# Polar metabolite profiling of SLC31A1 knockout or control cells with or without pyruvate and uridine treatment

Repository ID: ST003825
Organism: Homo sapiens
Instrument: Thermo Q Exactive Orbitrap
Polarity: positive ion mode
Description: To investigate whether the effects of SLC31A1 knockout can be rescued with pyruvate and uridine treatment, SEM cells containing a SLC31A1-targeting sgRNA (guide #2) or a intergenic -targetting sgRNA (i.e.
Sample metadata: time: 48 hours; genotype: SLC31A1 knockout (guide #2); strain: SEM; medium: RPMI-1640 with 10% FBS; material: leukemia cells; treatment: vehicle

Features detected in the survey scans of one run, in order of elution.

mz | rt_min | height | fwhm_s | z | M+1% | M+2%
774.630 | 3.73 | 4.0e4 | 12 | - | - | -
198.128 | 3.73 | 3.8e4 | 22 | - | - | -
115.050 | 3.73 | 3.0e4 | 9 | - | - | -
491.982 | 3.76 | 1.4e5 | 26 | - | - | -
154.050 | 3.76 | 1.1e5 | 29 | - | - | -
243.061 | 3.76 | 9.8e4 | 62 | - | - | -
272.087 | 3.76 | 5.2e4 | 26 | - | - | -
452.321 | 3.76 | 4.9e4 | 57 | - | - | -
270.097 | 3.78 | 1.5e5 | 46 | - | - | -
412.935 | 3.78 | 8.8e4 | 19 | - | - | -
369.108 | 3.78 | 6.6e4 | 26 | - | - | -
323.210 | 3.78 | 6.1e4 | 29 | - | - | -
388.252 | 3.78 | 6.0e4 | 22 | - | - | -
487.004 | 3.78 | 4.9e4 | 43 | - | - | -
413.783 | 3.78 | 3.6e4 | 15 | - | - | -
152.082 | 3.78 | 3.6e4 | 18 | - | - | -
257.090 | 3.81 | 2.3e5 | 37 | - | - | -
445.951 | 3.81 | 1.6e5 | 68 | - | - | -
216.106 | 3.81 | 4.3e4 | 25 | - | - | -
277.200 | 3.81 | 3.7e4 | 22 | - | - | -
168.089 | 3.83 | 5.1e4 | 56 | - | - | -
230.102 | 3.83 | 3.6e4 | 10 | - | - | -
197.128 | 3.83 | 3.3e4 | 12 | - | - | -
175.148 | 3.83 | 3.0e4 | 16 | - | - | -
256.969 | 3.86 | 7.7e4 | 21 | - | - | -
227.211 | 3.86 | 3.7e4 | 7 | - | - | -
444.379 | 3.86 | 3.1e4 | 9 | - | - | -
685.014 | 3.86 | 3.0e4 | 15 | - | - | -
345.117 | 3.88 | 1.2e5 | 29 | - | - | -
446.018 | 3.88 | 6.7e4 | 25 | - | - | -
144.175 | 3.88 | 5.2e4 | 46 | - | - | -
482.403 | 3.88 | 5.1e4 | 18 | - | - | -
206.083 | 3.88 | 4.4e4 | 27 | - | - | -
375.090 | 3.88 | 3.9e4 | 10 | - | - | -
270.116 | 3.88 | 3.3e4 | 16 | - | - | -
269.076 | 3.90 | 8.9e4 | 31 | - | - | -
285.053 | 3.90 | 8.1e4 | 22 | - | - | -
335.005 | 3.90 | 5.9e4 | 15 | - | - | -
446.232 | 3.90 | 4.1e4 | 43 | - | - | -
128.143 | 3.90 | 3.7e4 | 32 | - | - | -
